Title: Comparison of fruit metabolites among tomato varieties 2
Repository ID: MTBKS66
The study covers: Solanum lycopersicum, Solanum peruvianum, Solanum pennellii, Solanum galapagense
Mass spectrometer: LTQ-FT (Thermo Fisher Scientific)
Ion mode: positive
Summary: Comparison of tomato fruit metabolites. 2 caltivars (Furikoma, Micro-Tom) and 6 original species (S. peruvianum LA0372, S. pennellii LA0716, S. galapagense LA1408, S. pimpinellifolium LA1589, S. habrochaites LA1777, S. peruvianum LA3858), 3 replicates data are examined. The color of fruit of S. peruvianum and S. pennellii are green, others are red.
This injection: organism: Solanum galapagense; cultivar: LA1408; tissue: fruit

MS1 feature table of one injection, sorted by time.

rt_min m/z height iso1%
26.23 377.035 5.3e3 -
26.26 1123.642 7.8e3 -
26.30 475.290 2.5e4 -
26.33 474.158 6.9e4 -
26.33 541.615 9.8e3 -
26.36 611.287 2.9e4 -
26.36 469.353 2.3e4 -
26.36 143.118 1.3e4 -
26.36 540.603 1.3e4 -
26.36 380.042 8.0e3 -
26.39 609.271 7.2e4 -
26.39 381.035 1.9e4 -
26.42 805.328 3.9e4 -
26.42 1103.700 1.2e4 -
26.46 224.185 1.6e4 -
26.49 142.097 7.3e4 -
26.56 741.352 5.6e4 -
26.56 266.232 3.1e4 -
26.56 539.610 1.1e4 -
26.56 391.284 1.0e4 -
26.59 142.097 6.6e4 -
26.59 247.111 1.4e4 -
26.59 359.744 1.0e4 -
26.62 1102.697 2.8e4 -
26.62 381.035 2.0e4 -
26.62 382.029 1.9e4 -
26.62 759.573 8.1e3 -
26.62 378.045 4.7e3 -
26.66 610.294 1.2e4 -
26.66 215.849 8.5e3 -
26.69 239.212 1.5e4 -
26.69 612.207 8.4e3 -
26.69 541.613 8.3e3 -
26.69 1101.660 8.0e3 -
26.72 249.206 3.1e4 -
26.76 236.179 4.7e3 -
26.76 380.042 4.7e3 -
26.79 236.184 5.7e4 -
26.79 810.432 1.3e4 -
26.79 470.356 8.5e3 -
26.79 1120.726 7.2e3 -
26.83 377.045 7.7e3 -
26.86 381.035 2.3e4 -
26.86 239.212 1.5e4 -
26.86 294.264 8.6e3 -
26.93 236.184 5.2e4 -
26.96 540.611 7.1e4 -
26.96 199.029 6.9e3 -
27.03 1139.649 2.0e4 -
27.03 224.186 1.6e4 -
27.06 1102.663 6.8e3 -
27.09 303.050 4.5e4 -
27.09 230.175 2.2e4 -
27.16 581.165 5.1e4 -
27.16 269.812 1.1e4 -
27.19 811.918 3.1e4 -
27.19 249.206 3.0e4 -
27.19 641.248 2.1e4 -
27.19 812.418 1.1e4 -
27.19 359.745 1.0e4 -
27.23 377.041 6.5e4 15
27.23 741.353 4.2e4 30
27.23 725.446 2.1e4 -
27.23 308.000 1.6e4 -
27.26 609.290 3.0e4 -
27.26 1033.557 2.1e4 -
27.26 607.264 8.6e3 -
27.26 546.277 8.4e3 -
27.29 469.347 9.0e3 -
27.29 540.620 5.8e3 -
27.33 469.353 2.9e4 41
27.36 540.946 5.5e4 -
27.36 376.043 2.4e4 -
27.36 612.207 8.1e3 -
27.39 359.750 9.9e3 -
27.39 195.087 9.4e3 -
27.39 379.042 5.2e3 -
27.43 378.026 1.7e4 -
27.46 474.157 1.4e4 -
27.46 143.101 5.7e3 -
27.53 249.206 3.2e4 -
27.53 953.379 2.2e4 -
27.53 311.221 1.7e4 -
27.53 346.259 1.5e4 -
27.53 324.207 7.3e3 -
27.56 1118.687 7.2e3 -
27.60 545.944 8.9e3 -
27.60 380.042 6.2e3 -
27.63 810.398 4.1e4 -
27.63 1124.678 2.0e4 -
27.70 927.364 3.9e4 -
27.70 195.088 7.8e3 -
27.74 142.098 5.5e4 15
27.77 378.038 2.9e4 -
27.77 1140.652 1.4e4 -
27.81 236.184 5.6e4 -
27.81 309.997 1.4e4 -
27.81 811.376 5.3e3 -
27.88 142.098 5.4e4 -
27.88 759.572 1.3e4 -
27.95 469.353 3.0e4 -
27.98 382.029 1.6e4 -
27.98 235.153 3.8e3 -
28.02 142.097 6.6e4 -
28.02 266.232 3.3e4 -
28.02 376.041 2.7e4 -
28.02 1101.659 8.1e3 -
28.06 609.290 2.4e4 -
28.06 308.000 1.3e4 -
28.06 207.159 9.9e3 -
28.06 235.183 6.1e3 -
28.09 1123.675 2.9e4 -
28.09 810.375 1.2e4 -
28.09 376.045 9.6e3 -
28.09 1125.681 8.3e3 -
28.09 391.284 6.9e3 -
28.23 409.047 4.1e4 -
28.28 700.150 3.1e4 -
28.28 381.035 2.9e4 -
28.28 380.022 1.6e4 -
28.34 273.476 2.3e4 -
28.37 378.029 2.1e4 -
28.37 273.085 2.0e4 -
28.39 569.101 2.7e4 -
28.57 541.280 2.2e4 -
28.60 381.035 2.1e4 -
28.63 236.184 5.4e4 -
28.63 612.208 6.6e3 -
28.66 376.041 2.4e4 -
28.66 758.551 6.5e3 -
28.69 271.188 8.0e3 -
28.74 348.274 4.4e4 -
28.74 379.042 6.2e3 -
28.77 469.353 3.5e4 -
28.77 303.089 1.5e4 -
28.80 662.491 2.1e4 -
28.83 645.291 5.0e4 45
28.83 266.232 3.4e4 -
28.83 143.118 1.0e4 -
28.86 313.237 6.1e4 26
28.89 142.097 6.6e4 -
28.89 661.488 4.6e4 -
28.89 348.274 4.0e4 -
28.89 469.353 3.5e4 -
28.89 1118.720 2.5e4 -
28.89 939.520 1.6e4 -
28.92 295.227 2.7e4 -
28.92 818.411 1.7e4 -
28.95 541.280 2.1e4 -
28.95 975.532 1.7e4 75
28.95 239.212 1.5e4 -
28.95 1103.699 1.0e4 -
28.95 609.243 5.5e3 -
28.98 714.550 1.1e4 -
29.02 540.938 9.2e3 -
29.05 1123.640 7.9e3 -
29.08 142.097 6.2e4 -
29.11 379.038 6.8e4 -
29.11 1125.681 1.1e4 -
29.13 244.191 5.1e4 -
29.16 273.071 1.5e4 -
29.16 309.997 1.4e4 -
29.19 224.185 1.3e4 -
29.19 143.118 9.8e3 -
29.22 142.097 6.2e4 -
29.22 273.078 3.8e4 -
29.22 382.029 1.6e4 -
29.22 343.211 1.5e4 -
29.25 308.000 1.5e4 -
29.25 812.417 1.0e4 -
29.25 294.264 8.5e3 -
29.31 541.280 2.3e4 -
29.31 539.618 1.2e4 -
29.31 143.118 1.1e4 -
29.31 541.616 8.5e3 -
29.31 380.041 7.5e3 -
29.31 540.954 5.7e3 -
29.34 539.628 9.3e3 -
29.41 1120.725 7.1e3 -
29.45 273.076 5.1e4 -
29.45 249.206 3.1e4 -
29.45 379.042 6.2e3 -
29.45 1123.641 6.0e3 -
29.48 359.752 1.1e4 -
29.48 609.240 5.9e3 -
29.52 236.184 5.1e4 -
29.52 198.185 1.3e4 -
29.55 142.097 6.9e4 -
29.55 303.082 2.3e4 -
29.55 239.212 1.6e4 -
29.55 610.211 9.7e3 -
29.60 541.281 2.8e4 -
29.60 224.186 1.5e4 -
29.66 142.098 4.4e4 -
29.66 376.041 3.0e4 24
29.66 540.934 8.5e3 -
29.68 609.290 2.9e4 -
29.68 143.118 1.2e4 -
29.68 236.114 8.3e3 -
29.68 324.207 7.7e3 -
